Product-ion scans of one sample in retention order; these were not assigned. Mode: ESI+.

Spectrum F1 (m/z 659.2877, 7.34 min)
123.1120 | 8; 177.1596 | 5; 249.0980 | 5; 271.2388 | 7; 294.8081 | 5; 308.1724 | 5; 315.1759 | 5; 324.1686 | 5; 337.2132 | 7; 337.2502 | 6; 376.1593 | 6; 380.2683 | 6; 425.1966 | 5; 427.3506 | 8; 525.1714 | 4; 533.3019 | 7; 563.3659 | 7; 577.3803 | 6; 638.2889 | 9; 641.3561 | 4; 656.5348 | 8; 659.2805 | 100

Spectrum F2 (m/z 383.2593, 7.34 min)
125.1337 | 16; 143.0173 | 18; 169.1954 | 15; 181.0576 | 14; 197.0570 | 11; 207.1334 | 25; 208.0997 | 10; 250.1790 | 15; 290.3423 | 10; 309.2250 | 19; 314.1871 | 22; 323.2168 | 17; 323.2411 | 15; 324.2814 | 24; 324.3484 | 13; 326.1967 | 12; 338.2840 | 10; 340.9728 | 23; 365.3308 | 11; 381.2760 | 24; 381.3351 | 16; 383.2611 | 100

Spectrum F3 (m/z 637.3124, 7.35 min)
175.0108 | 3; 239.0457 | 2; 337.0262 | 14; 351.1835 | 2; 393.0888 | 9; 469.1089 | 3; 469.1614 | 1; 525.1898 | 8; 526.1755 | 6; 581.2432 | 36; 582.2467 | 13; 583.2723 | 3; 637.3090 | 100

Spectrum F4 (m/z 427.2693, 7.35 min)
151.0957 | 18; 153.9958 | 10; 159.0774 | 13; 185.0913 | 12; 186.0660 | 16; 195.0590 | 14; 216.0631 | 19; 232.0663 | 100; 233.0840 | 9; 234.0550 | 9; 259.0764 | 19; 285.2373 | 11; 329.1596 | 11; 347.3156 | 23; 351.2860 | 12; 368.8406 | 9; 400.0688 | 9; 400.2509 | 37; 424.3015 | 10; 425.2341 | 17; 425.3035 | 15; 425.3479 | 9

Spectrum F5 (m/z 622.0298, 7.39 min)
101.0612 | 11; 227.9242 | 8; 244.9303 | 8; 247.9390 | 18; 248.9666 | 9; 291.2259 | 8; 305.2347 | 9; 321.2401 | 15; 333.1817 | 8; 337.2869 | 9; 341.2341 | 9; 342.7762 | 7; 350.2174 | 9; 351.3326 | 8; 373.9631 | 10; 399.1878 | 8; 428.7226 | 12; 475.9869 | 13; 478.0182 | 10; 602.0120 | 11; 619.9311 | 8; 622.0291 | 100

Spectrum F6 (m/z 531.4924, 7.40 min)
123.1137 | 9; 177.0855 | 9; 198.8621 | 6; 207.0946 | 10; 228.1242 | 5; 239.1219 | 5; 253.1472 | 10; 283.1518 | 9; 284.1541 | 7; 302.1372 | 6; 392.3583 | 7; 421.3409 | 5; 451.2675 | 5; 458.4019 | 10; 459.4024 | 9; 481.3567 | 5; 488.2662 | 6; 499.3460 | 7; 513.1946 | 5; 528.3761 | 8; 529.3484 | 5; 531.4866 | 100

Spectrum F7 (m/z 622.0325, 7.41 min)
223.0370 | 7; 241.9977 | 9; 290.9276 | 9; 321.2397 | 12; 322.1434 | 10; 329.3061 | 6; 329.9425 | 9; 347.2902 | 11; 352.9488 | 8; 353.2861 | 10; 393.9722 | 16; 413.9704 | 7; 421.3619 | 8; 435.9239 | 10; 458.0136 | 10; 481.2790 | 11; 539.9945 | 16; 544.0125 | 6; 601.4521 | 7; 603.4498 | 7; 605.3558 | 6; 622.0272 | 100

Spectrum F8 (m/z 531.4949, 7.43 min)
123.1080 | 47; 177.0936 | 50; 177.1608 | 60; 224.1697 | 54; 226.8787 | 56; 233.1929 | 42; 239.1056 | 56; 251.1296 | 48; 270.7657 | 50; 274.1236 | 62; 289.1285 | 47; 315.1740 | 46; 325.1962 | 44; 331.3475 | 48; 392.3918 | 46; 394.3263 | 42; 458.4024 | 100; 458.4346 | 98; 459.0846 | 50; 459.3523 | 59; 459.4091 | 45; 528.3825 | 52

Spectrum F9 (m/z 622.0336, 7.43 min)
118.0983 | 19; 123.0403 | 17; 169.9898 | 18; 229.0447 | 15; 242.1178 | 14; 242.8955 | 14; 270.9028 | 14; 272.9229 | 15; 274.9318 | 14; 275.9167 | 16; 281.1169 | 14; 284.9176 | 16; 290.9387 | 16; 331.9498 | 16; 393.9374 | 14; 396.3154 | 14; 402.2811 | 21; 403.3262 | 18; 445.2750 | 14; 447.2589 | 16; 539.9875 | 17; 622.0309 | 100

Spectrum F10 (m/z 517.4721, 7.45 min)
123.1198 | 33; 124.1244 | 13; 133.1075 | 5; 142.0900 | 5; 143.1053 | 5; 157.0895 | 6; 195.1059 | 6; 223.1516 | 6; 288.2074 | 5; 322.2100 | 6; 378.3420 | 17; 380.3396 | 6; 435.1180 | 5; 443.3849 | 7; 444.3380 | 8; 444.3931 | 100; 445.3866 | 20; 446.4054 | 25; 447.3817 | 6; 498.3958 | 5; 515.1843 | 5; 515.4776 | 16

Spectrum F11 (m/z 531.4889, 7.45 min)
140.1431 | 7; 163.0525 | 9; 163.0730 | 37; 177.0884 | 7; 185.1145 | 7; 193.0174 | 7; 205.2112 | 7; 207.0754 | 7; 209.1116 | 7; 214.8678 | 8; 240.1297 | 9; 345.1758 | 10; 392.3485 | 11; 393.3524 | 7; 423.3133 | 7; 458.3964 | 24; 459.4075 | 10; 460.3736 | 7; 469.3193 | 8; 470.3751 | 13; 529.4821 | 11; 531.4963 | 100

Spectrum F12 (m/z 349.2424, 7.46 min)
85.1105 | 19; 120.9656 | 22; 120.9906 | 100; 139.0029 | 25; 172.0697 | 7; 191.1721 | 12; 248.2669 | 16; 282.0261 | 8; 289.1709 | 12; 289.2046 | 11; 302.2757 | 18; 307.1837 | 60; 308.1535 | 10; 308.1844 | 5; 332.2562 | 14; 333.2584 | 9; 334.2567 | 12; 347.1617 | 19; 347.3295 | 13

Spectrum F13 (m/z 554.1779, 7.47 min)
207.0317 | 16; 223.0597 | 69; 224.0612 | 10; 225.0425 | 20; 226.0449 | 7; 248.9862 | 8; 265.0193 | 6; 266.9984 | 20; 281.0508 | 21; 282.0511 | 10; 283.0417 | 9; 285.0107 | 28; 297.0822 | 10; 298.0773 | 8; 299.0622 | 26; 300.0617 | 10; 355.0665 | 79; 356.0683 | 16; 357.0674 | 13; 371.0960 | 100; 372.0961 | 32; 373.0855 | 17

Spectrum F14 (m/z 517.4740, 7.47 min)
123.1209 | 82; 167.0604 | 12; 210.1464 | 13; 281.0327 | 16; 288.1269 | 11; 299.0493 | 17; 371.2481 | 11; 378.3282 | 35; 378.3919 | 12; 380.3399 | 24; 381.3570 | 17; 404.2076 | 11; 444.3670 | 100; 444.4083 | 47; 445.3253 | 12; 445.3660 | 45; 445.4274 | 14; 446.3938 | 94; 447.3913 | 40; 502.4533 | 12; 504.1067 | 17; 515.4796 | 12

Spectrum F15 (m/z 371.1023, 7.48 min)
113.1061 | 4; 197.1609 | 5; 251.9669 | 5; 261.2270 | 4; 265.0124 | 8; 267.0009 | 42; 267.9996 | 7; 269.9754 | 5; 281.0505 | 10; 285.0164 | 23; 286.0142 | 12; 286.1833 | 4; 299.0680 | 7; 325.3879 | 4; 327.0456 | 5; 355.0280 | 4; 355.0674 | 100; 356.0660 | 21; 357.0659 | 16

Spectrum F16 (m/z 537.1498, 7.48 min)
207.0383 | 6; 223.0657 | 26; 224.0641 | 9; 225.0455 | 15; 265.0219 | 9; 266.9952 | 37; 267.9965 | 12; 268.9946 | 5; 281.0480 | 22; 282.0548 | 9; 285.0081 | 32; 286.0094 | 11; 299.0596 | 24; 300.0617 | 7; 355.0634 | 65; 356.0657 | 27; 357.0627 | 18; 371.0600 | 5; 371.0983 | 100; 372.1028 | 30; 373.0937 | 19; 374.0950 | 7

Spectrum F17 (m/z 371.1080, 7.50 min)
157.0875 | 15; 165.1647 | 12; 250.9646 | 19; 252.9915 | 16; 266.0190 | 29; 266.9950 | 37; 267.9407 | 13; 268.9874 | 33; 281.0536 | 18; 282.0537 | 13; 283.0215 | 24; 285.0056 | 59; 285.9971 | 16; 286.0201 | 15; 286.9931 | 13; 299.0573 | 48; 331.2447 | 14; 352.3132 | 13; 355.0162 | 12; 355.0695 | 100; 356.0706 | 67; 357.0636 | 33

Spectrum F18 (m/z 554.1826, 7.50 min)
207.0359 | 23; 223.0639 | 70; 225.0456 | 13; 226.0335 | 8; 250.9614 | 6; 265.0175 | 13; 266.9977 | 23; 268.0064 | 10; 281.0540 | 24; 285.0177 | 12; 286.0106 | 8; 297.0785 | 17; 299.0600 | 22; 300.0688 | 6; 341.0253 | 7; 355.0690 | 48; 356.0629 | 20; 357.0700 | 12; 371.1012 | 100; 372.1065 | 41; 373.1069 | 28; 445.1209 | 8

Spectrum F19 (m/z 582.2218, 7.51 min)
96.0864 | 31; 168.1200 | 34; 175.0442 | 42; 177.0885 | 29; 219.1737 | 28; 220.1798 | 42; 227.1036 | 31; 259.1242 | 36; 291.1595 | 100; 292.1734 | 28; 293.1807 | 28; 341.1367 | 42; 343.1505 | 52; 364.1731 | 29; 364.2273 | 32; 372.1106 | 40; 421.2587 | 28; 457.3434 | 95; 458.3617 | 37; 461.2603 | 44; 561.3827 | 35; 579.4470 | 43

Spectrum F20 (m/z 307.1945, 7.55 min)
85.0994 | 4; 102.9831 | 30; 111.1146 | 4; 120.9938 | 100; 139.0041 | 24

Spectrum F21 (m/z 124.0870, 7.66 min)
83.0592 | 6; 124.0856 | 100

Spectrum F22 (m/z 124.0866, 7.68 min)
115.9622 | 8; 124.0858 | 100

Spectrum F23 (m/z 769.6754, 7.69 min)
164.9854 | 21; 179.0005 | 15; 180.9845 | 10; 194.9925 | 6; 195.9980 | 5; 197.0021 | 6; 198.0107 | 6; 198.9993 | 7; 213.0047 | 11; 219.0327 | 6; 229.0006 | 8; 284.1025 | 5; 356.2657 | 6; 396.2742 | 7; 405.3020 | 5; 435.2894 | 5; 447.3100 | 6; 455.2984 | 6; 459.2740 | 5; 483.2385 | 7; 505.4167 | 5; 769.6808 | 100

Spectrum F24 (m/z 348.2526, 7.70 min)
105.0723 | 8; 107.0881 | 6; 143.0995 | 6; 180.0665 | 81; 180.1839 | 4; 181.0687 | 19; 193.2061 | 9; 210.9604 | 5; 238.9823 | 4; 271.2366 | 6; 275.2785 | 5; 303.2118 | 6; 311.2756 | 9; 329.2846 | 15; 329.3234 | 4; 346.3131 | 6; 346.3435 | 13; 348.2560 | 100

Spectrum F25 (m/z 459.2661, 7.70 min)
153.0014 | 5; 213.0282 | 5; 215.0473 | 6; 232.1581 | 5; 234.0680 | 5; 235.0886 | 5; 273.0634 | 5; 291.0743 | 25; 292.0774 | 16; 347.0778 | 5; 347.1390 | 44; 348.1441 | 8; 401.3429 | 5; 403.2034 | 100; 404.2063 | 18; 405.2079 | 8; 417.3412 | 4; 419.2593 | 4; 422.7818 | 5; 457.3003 | 7; 457.3664 | 5; 459.2689 | 83

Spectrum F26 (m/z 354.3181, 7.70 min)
99.0628 | 22; 103.0567 | 10; 113.0903 | 7; 125.1268 | 7; 129.0730 | 24; 151.1419 | 7; 167.1356 | 7; 193.1071 | 8; 249.1823 | 20; 250.1364 | 15; 296.0773 | 11; 296.2789 | 7; 310.3133 | 7; 313.2912 | 35; 314.2912 | 9; 331.2999 | 88; 332.3000 | 17; 333.3116 | 9; 335.3344 | 11; 337.3302 | 8; 352.1936 | 8; 354.3184 | 100

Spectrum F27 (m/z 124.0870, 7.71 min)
83.0594 | 7; 124.0859 | 100

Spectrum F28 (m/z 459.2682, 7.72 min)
111.1182 | 14; 123.0958 | 20; 151.1420 | 19; 174.0330 | 15; 263.0509 | 18; 291.0821 | 26; 292.0843 | 16; 340.2340 | 16; 341.2124 | 20; 347.1886 | 24; 348.1434 | 25; 397.3196 | 15; 401.2343 | 16; 403.2088 | 100; 404.2094 | 26; 405.2591 | 15; 416.3420 | 17; 419.2052 | 17; 422.3511 | 14; 437.2241 | 15; 457.2928 | 19; 457.3579 | 24

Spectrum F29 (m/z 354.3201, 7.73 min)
161.0961 | 29; 176.1191 | 10; 177.0904 | 22; 249.1852 | 100; 331.3074 | 8; 332.3091 | 10; 354.3237 | 12

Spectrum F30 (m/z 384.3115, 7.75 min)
109.0992 | 36; 135.0829 | 30; 170.9961 | 15; 177.0940 | 41; 245.1843 | 11; 249.1820 | 26; 294.2315 | 19; 297.2354 | 28; 298.2292 | 14; 303.0555 | 7; 309.2706 | 5; 327.2178 | 35; 338.3441 | 36; 382.2541 | 26; 382.2963 | 100; 384.3151 | 96

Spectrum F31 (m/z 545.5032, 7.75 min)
104.9958 | 2; 111.1091 | 2; 123.1167 | 6; 153.0912 | 2; 165.1603 | 2; 167.1772 | 3; 213.1293 | 3; 271.1735 | 7; 356.3462 | 3; 381.2983 | 2; 381.3371 | 2; 406.3596 | 4; 444.4294 | 3; 470.3975 | 4; 472.4130 | 21; 473.4165 | 4; 474.4302 | 4; 499.3410 | 6; 529.3939 | 11; 530.3909 | 4; 543.4880 | 11; 545.5054 | 100

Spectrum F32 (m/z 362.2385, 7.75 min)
95.0869 | 6; 185.0571 | 62; 186.0634 | 10; 203.0678 | 10; 243.0988 | 27; 244.1033 | 7; 268.2685 | 7; 273.1462 | 100; 274.1510 | 14; 275.1497 | 5; 342.3132 | 9; 362.2435 | 8

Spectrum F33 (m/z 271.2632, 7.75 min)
103.0729 | 26; 126.9647 | 28; 134.9598 | 26; 141.1559 | 33; 141.9771 | 25; 142.9853 | 25; 150.9703 | 20; 159.9872 | 26; 175.1498 | 25; 176.9736 | 20; 185.0596 | 57; 188.9859 | 20; 191.0041 | 20; 214.0639 | 20; 219.0506 | 28; 231.0406 | 22; 243.0827 | 19; 253.1461 | 21; 267.2673 | 18; 268.2643 | 20; 269.2612 | 23; 271.2657 | 100

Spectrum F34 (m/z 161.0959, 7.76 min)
133.0674 | 32; 161.0953 | 100

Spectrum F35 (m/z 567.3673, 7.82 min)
99.0814 | 4; 104.9988 | 3; 162.9089 | 5; 195.0535 | 3; 195.1238 | 3; 230.1044 | 4; 275.1561 | 4; 277.1786 | 70; 278.1732 | 3; 279.1930 | 15; 322.9569 | 3; 327.1600 | 47; 328.1686 | 13; 329.1766 | 23; 330.1804 | 4; 346.2038 | 3; 369.2600 | 5; 372.2865 | 3; 401.2047 | 4; 551.4708 | 3; 565.3617 | 10; 567.3683 | 100

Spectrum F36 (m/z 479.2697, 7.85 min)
143.0029 | 12; 147.1144 | 10; 201.0593 | 11; 226.8998 | 8; 239.2410 | 14; 240.1723 | 10; 262.2333 | 15; 267.1573 | 10; 278.0026 | 7; 289.1864 | 10; 315.8157 | 6; 358.2645 | 8; 405.3246 | 6; 433.3645 | 6; 442.3853 | 8; 454.9684 | 11; 457.3207 | 7; 471.2472 | 6; 476.2969 | 8; 477.3391 | 8; 477.3909 | 14; 479.2694 | 100

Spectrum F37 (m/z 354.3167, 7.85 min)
99.0791 | 25; 101.0245 | 16; 101.0405 | 20; 102.9836 | 15; 103.0761 | 21; 108.0713 | 29; 117.0721 | 39; 125.0757 | 29; 128.0942 | 22; 135.1115 | 13; 167.1049 | 24; 249.1823 | 22; 255.2305 | 16; 314.9024 | 13; 315.2956 | 17; 331.2974 | 93; 332.3021 | 25; 338.1683 | 19; 338.3418 | 14; 342.2721 | 15; 352.3533 | 27; 354.3161 | 100

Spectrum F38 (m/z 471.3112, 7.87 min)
109.0981 | 9; 123.0176 | 11; 125.0211 | 12; 217.0612 | 20; 244.1199 | 12; 251.1602 | 12; 305.1379 | 11; 315.0466 | 9; 343.1423 | 8; 346.1753 | 10; 354.3026 | 8; 361.1436 | 9; 407.3003 | 9; 417.2111 | 24; 427.3587 | 8; 429.3748 | 12; 433.2122 | 9; 453.3545 | 12; 457.3007 | 12; 469.3033 | 13; 469.3623 | 13; 471.3089 | 100

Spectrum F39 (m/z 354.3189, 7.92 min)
75.0274 | 19; 89.0399 | 14; 99.0645 | 30; 100.0657 | 12; 118.0808 | 21; 129.0722 | 13; 132.0878 | 13; 149.0964 | 11; 154.1651 | 12; 169.1213 | 12; 190.9121 | 14; 191.1480 | 16; 267.2600 | 15; 295.2755 | 18; 309.2356 | 13; 313.2907 | 41; 331.3013 | 81; 332.3084 | 29; 336.2956 | 13; 349.3176 | 10; 350.0338 | 13; 354.3182 | 100

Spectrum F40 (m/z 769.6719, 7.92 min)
164.9839 | 8; 179.0018 | 18; 180.0006 | 17; 180.9833 | 4; 180.9949 | 4; 181.9839 | 4; 194.9970 | 13; 197.0060 | 6; 210.9935 | 9; 213.0109 | 10; 214.0036 | 4; 214.9793 | 6; 229.0023 | 25; 231.0046 | 4; 267.0848 | 5; 281.1077 | 8; 392.0677 | 4; 399.2648 | 5; 424.3102 | 5; 436.2800 | 5; 521.3827 | 5; 769.6751 | 100

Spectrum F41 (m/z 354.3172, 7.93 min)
99.0614 | 9; 101.0329 | 7; 117.0762 | 6; 121.0656 | 9; 129.0779 | 7; 139.0805 | 7; 149.1203 | 6; 249.1819 | 16; 295.3032 | 5; 296.1974 | 18; 313.2959 | 15; 314.2842 | 5; 319.3399 | 6; 329.2798 | 6; 331.3036 | 73; 332.3030 | 15; 336.2082 | 6; 337.3014 | 7; 349.3224 | 5; 352.2546 | 6; 352.2910 | 11; 354.3193 | 100

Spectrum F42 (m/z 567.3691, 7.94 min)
83.0810 | 5; 106.0033 | 5; 120.9944 | 13; 171.0159 | 4; 193.0126 | 4; 244.1464 | 4; 277.1773 | 45; 278.1786 | 12; 327.1626 | 49; 328.1626 | 3; 328.3373 | 3; 346.2120 | 4; 363.2124 | 5; 379.2014 | 3; 380.2179 | 8; 469.3537 | 3; 530.3769 | 4; 547.4066 | 4; 551.3851 | 4; 556.6472 | 4; 565.3250 | 4; 567.3680 | 100

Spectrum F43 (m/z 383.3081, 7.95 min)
84.0576 | 90; 125.1270 | 53; 127.0772 | 60; 153.0863 | 92; 165.0879 | 62; 169.1552 | 71; 196.0125 | 96; 197.1405 | 98; 213.1073 | 72; 240.1120 | 67; 250.1905 | 70; 312.8188 | 62; 320.9288 | 59; 323.2894 | 22; 325.2823 | 67; 328.1786 | 69; 338.1813 | 77; 338.3428 | 86; 365.2611 | 45; 365.3583 | 60; 381.2662 | 100; 381.3115 | 50

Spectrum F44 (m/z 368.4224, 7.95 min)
76.0378 | 8; 111.1144 | 7; 159.0440 | 7; 184.8895 | 5; 194.0477 | 6; 197.1547 | 9; 259.2485 | 2; 261.2250 | 5; 268.8870 | 4; 273.2285 | 6; 292.7796 | 6; 321.3040 | 6; 366.3024 | 3; 366.3521 | 4; 368.4243 | 100

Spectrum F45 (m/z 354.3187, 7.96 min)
93.0682 | 8; 97.0995 | 5; 99.0649 | 14; 109.0638 | 6; 111.0615 | 8; 115.9670 | 6; 129.0802 | 6; 147.0824 | 9; 185.1198 | 6; 209.1535 | 6; 234.0874 | 6; 249.1994 | 9; 252.2129 | 6; 265.1748 | 10; 295.2821 | 6; 313.2880 | 7; 314.2947 | 11; 331.3013 | 63; 332.3105 | 10; 332.3474 | 11; 333.3078 | 21; 354.3148 | 100

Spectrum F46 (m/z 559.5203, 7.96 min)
97.1052 | 5; 123.1154 | 10; 181.1586 | 3; 193.0175 | 7; 211.0270 | 6; 218.2018 | 4; 220.1438 | 3; 225.1975 | 3; 257.0902 | 3; 289.1963 | 3; 361.1993 | 6; 379.2391 | 3; 380.2156 | 3; 415.0275 | 3; 420.3820 | 7; 486.4305 | 15; 487.4206 | 3; 488.4463 | 12; 489.4453 | 4; 545.3434 | 5; 557.3736 | 4; 559.5193 | 100

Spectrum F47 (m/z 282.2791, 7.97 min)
139.0755 | 93; 139.1104 | 66; 186.8920 | 100; 202.8635 | 79

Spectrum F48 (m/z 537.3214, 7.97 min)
137.0527 | 20; 150.0896 | 34; 195.1006 | 25; 237.1103 | 21; 273.1351 | 27; 282.2841 | 69; 288.0623 | 22; 336.2308 | 35; 369.2646 | 21; 379.3180 | 32; 383.3278 | 24; 386.3454 | 24; 419.2342 | 30; 421.0728 | 23; 424.9651 | 25; 522.5323 | 24; 534.3806 | 51; 534.4670 | 21; 535.2469 | 53; 535.3559 | 36; 535.4311 | 27; 537.3257 | 100

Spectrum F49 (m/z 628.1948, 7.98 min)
207.0335 | 8; 223.0632 | 46; 224.0661 | 10; 225.0434 | 17; 266.9997 | 23; 268.9806 | 5; 281.0513 | 17; 285.0098 | 13; 297.0829 | 12; 299.0611 | 28; 341.0204 | 7; 355.0713 | 70; 356.0707 | 18; 357.0667 | 11; 359.0285 | 6; 361.0251 | 6; 371.1019 | 100; 372.1041 | 38; 373.0986 | 18; 429.0910 | 5; 445.1212 | 20; 446.1182 | 6

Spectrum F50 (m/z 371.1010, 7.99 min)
133.0142 | 9; 137.1348 | 6; 207.2194 | 8; 239.2405 | 11; 250.9716 | 20; 265.0251 | 10; 266.0042 | 6; 266.9940 | 60; 268.0001 | 7; 268.9880 | 20; 281.0511 | 11; 285.0089 | 31; 286.0083 | 14; 291.9962 | 9; 308.0198 | 9; 330.1554 | 6; 355.0699 | 100; 356.0672 | 32; 357.0596 | 17; 369.2137 | 9; 369.4301 | 25; 371.0999 | 22

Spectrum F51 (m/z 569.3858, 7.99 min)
123.1145 | 7; 150.1359 | 4; 212.1566 | 6; 225.1511 | 4; 257.1985 | 5; 277.1762 | 92; 278.1774 | 17; 279.1926 | 25; 312.1644 | 4; 313.1799 | 8; 327.1541 | 37; 329.1719 | 18; 330.1728 | 5; 361.1530 | 6; 393.3057 | 4; 431.2181 | 5; 451.4589 | 4; 551.4991 | 6; 567.1002 | 7; 567.3688 | 100; 569.3789 | 88

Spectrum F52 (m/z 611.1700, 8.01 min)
207.0318 | 8; 223.0637 | 45; 225.0432 | 18; 226.0432 | 9; 266.9990 | 44; 281.0503 | 13; 283.0424 | 7; 285.0060 | 24; 286.0090 | 16; 297.0808 | 8; 299.0584 | 11; 341.0107 | 12; 355.0685 | 92; 356.0671 | 34; 357.0682 | 7; 359.0231 | 11; 371.0990 | 100; 372.1004 | 41; 373.0985 | 20; 429.0833 | 12; 445.1212 | 21; 446.1210 | 8

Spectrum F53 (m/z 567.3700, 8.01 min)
104.9972 | 8; 111.1096 | 11; 122.0007 | 15; 124.0962 | 8; 193.0191 | 8; 195.0385 | 8; 223.1816 | 8; 225.1084 | 9; 277.1762 | 52; 277.2487 | 8; 278.1797 | 21; 289.1831 | 13; 313.1802 | 9; 327.1590 | 14; 379.2202 | 17; 380.2295 | 8; 381.2146 | 9; 382.2163 | 9; 525.2552 | 8; 531.4010 | 9; 564.6368 | 10; 567.3719 | 100

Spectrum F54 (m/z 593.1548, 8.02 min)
226.0411 | 26; 256.9994 | 22; 266.9962 | 18; 267.9992 | 24; 283.0316 | 18; 285.0075 | 53; 299.0680 | 37; 300.0619 | 18; 328.9839 | 22; 355.0765 | 100; 356.0625 | 41; 357.0747 | 19; 400.9732 | 20; 402.9816 | 22; 424.3066 | 32; 491.0439 | 21; 515.3916 | 21; 537.3110 | 47; 538.3381 | 21; 548.3286 | 19; 573.3807 | 24; 590.4543 | 20

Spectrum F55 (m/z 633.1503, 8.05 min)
118.0877 | 21; 163.0388 | 10; 172.0436 | 10; 180.9815 | 10; 216.0414 | 10; 223.0649 | 16; 278.0879 | 12; 283.1580 | 9; 355.0752 | 10; 361.2064 | 10; 371.0908 | 12; 373.1014 | 10; 414.1825 | 10; 426.2301 | 11; 430.1460 | 11; 434.2280 | 10; 437.3111 | 13; 453.2731 | 12; 537.0218 | 18; 554.5664 | 11; 575.2121 | 10; 633.1484 | 100

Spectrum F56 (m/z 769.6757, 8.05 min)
164.9844 | 7; 165.9846 | 3; 178.9993 | 31; 180.9776 | 2; 181.9833 | 4; 194.9953 | 16; 195.9951 | 3; 196.9867 | 5; 197.0103 | 7; 210.9952 | 4; 212.9777 | 3; 213.0052 | 5; 214.9891 | 3; 226.9490 | 3; 229.9980 | 5; 257.1461 | 3; 267.0879 | 4; 281.1145 | 3; 337.3156 | 3; 346.2710 | 3; 479.2978 | 3; 769.6704 | 100

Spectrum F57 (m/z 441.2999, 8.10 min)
137.1388 | 7; 211.9993 | 8; 222.1044 | 7; 251.2094 | 9; 270.1217 | 7; 271.1527 | 9; 303.3064 | 8; 313.1605 | 7; 314.1887 | 8; 329.1760 | 14; 363.3640 | 9; 398.3350 | 8; 399.2774 | 7; 399.3225 | 15; 401.3191 | 10; 405.3779 | 7; 406.3192 | 7; 425.3336 | 9; 438.3122 | 11; 439.3056 | 28; 439.3339 | 21; 441.3063 | 100

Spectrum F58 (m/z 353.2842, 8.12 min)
80.0211 | 13; 97.0495 | 17; 98.1162 | 12; 102.0324 | 14; 115.0633 | 16; 117.0766 | 14; 126.1356 | 12; 129.0508 | 13; 139.1118 | 15; 147.0856 | 16; 167.1405 | 21; 175.1124 | 14; 185.1518 | 20; 191.0366 | 16; 256.2662 | 20; 295.1852 | 17; 314.3053 | 12; 331.3034 | 100; 332.3037 | 13; 351.3196 | 18; 351.3606 | 18; 353.2894 | 22

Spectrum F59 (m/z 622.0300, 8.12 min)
87.0529 | 7; 165.1162 | 10; 166.0989 | 6; 194.1148 | 6; 236.9958 | 7; 243.9391 | 6; 245.9518 | 6; 267.9419 | 8; 285.1212 | 8; 292.1452 | 6; 329.9516 | 8; 363.2559 | 9; 393.9655 | 11; 477.9798 | 10; 540.0192 | 6; 541.3896 | 6; 558.0175 | 15; 619.4114 | 8; 619.4567 | 24; 620.3942 | 9; 620.4654 | 13; 622.0320 | 100

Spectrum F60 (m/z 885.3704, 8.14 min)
91.0543 | 4; 119.0789 | 4; 238.1515 | 3; 239.0477 | 5; 377.0512 | 4; 442.3235 | 4; 455.1134 | 5; 486.2974 | 4; 495.3362 | 4; 497.3247 | 4; 571.1739 | 6; 649.1977 | 9; 649.2560 | 6; 651.2159 | 4; 689.2396 | 11; 767.2880 | 15; 768.2941 | 11; 807.3458 | 6; 808.3252 | 13; 882.5032 | 4; 883.7571 | 4; 885.3689 | 100

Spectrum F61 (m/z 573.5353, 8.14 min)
113.0584 | 4; 123.1173 | 13; 197.0986 | 4; 197.1406 | 3; 207.1328 | 5; 208.1343 | 4; 306.2620 | 4; 330.1799 | 3; 403.2497 | 4; 417.1660 | 4; 441.2533 | 5; 443.2424 | 3; 498.4240 | 5; 500.4415 | 21; 501.4566 | 8; 502.4523 | 3; 503.4569 | 4; 516.2979 | 4; 553.4449 | 5; 571.3977 | 9; 571.5206 | 14; 573.5325 | 100

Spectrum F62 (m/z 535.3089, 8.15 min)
109.1037 | 15; 113.0687 | 12; 121.0971 | 14; 122.0730 | 15; 200.9470 | 10; 207.2034 | 13; 225.0422 | 13; 252.1898 | 10; 289.1916 | 18; 307.1164 | 17; 361.1999 | 14; 371.2646 | 10; 428.1920 | 12; 443.3856 | 12; 471.3394 | 100; 472.3452 | 61; 473.3575 | 12; 532.3293 | 22; 532.4907 | 10; 533.3412 | 28; 533.3733 | 21; 533.4885 | 15

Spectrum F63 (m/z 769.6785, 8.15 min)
164.9860 | 5; 167.0950 | 3; 179.0023 | 15; 180.0034 | 5; 180.9816 | 6; 182.9918 | 3; 194.9957 | 6; 195.9924 | 3; 196.9758 | 3; 197.0121 | 13; 198.0147 | 3; 198.9877 | 3; 210.9946 | 3; 213.0070 | 5; 214.9802 | 3; 217.0038 | 3; 229.0019 | 7; 268.0908 | 4; 435.2790 | 5; 517.3831 | 4; 585.3889 | 2; 769.6746 | 100

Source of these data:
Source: Homo sapiens
MS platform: maXis
Preparation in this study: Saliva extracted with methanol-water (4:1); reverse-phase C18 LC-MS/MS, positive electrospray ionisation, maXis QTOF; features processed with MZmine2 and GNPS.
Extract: methanol-water (4:1)
Material: saliva
Dentition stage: Mixed
Clinical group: healthy, caries free
Method: C18 reverse phase, ESI positive, maXis
Project: Children Saliva
Keywords: Saliva Childhood Caries Health
Repository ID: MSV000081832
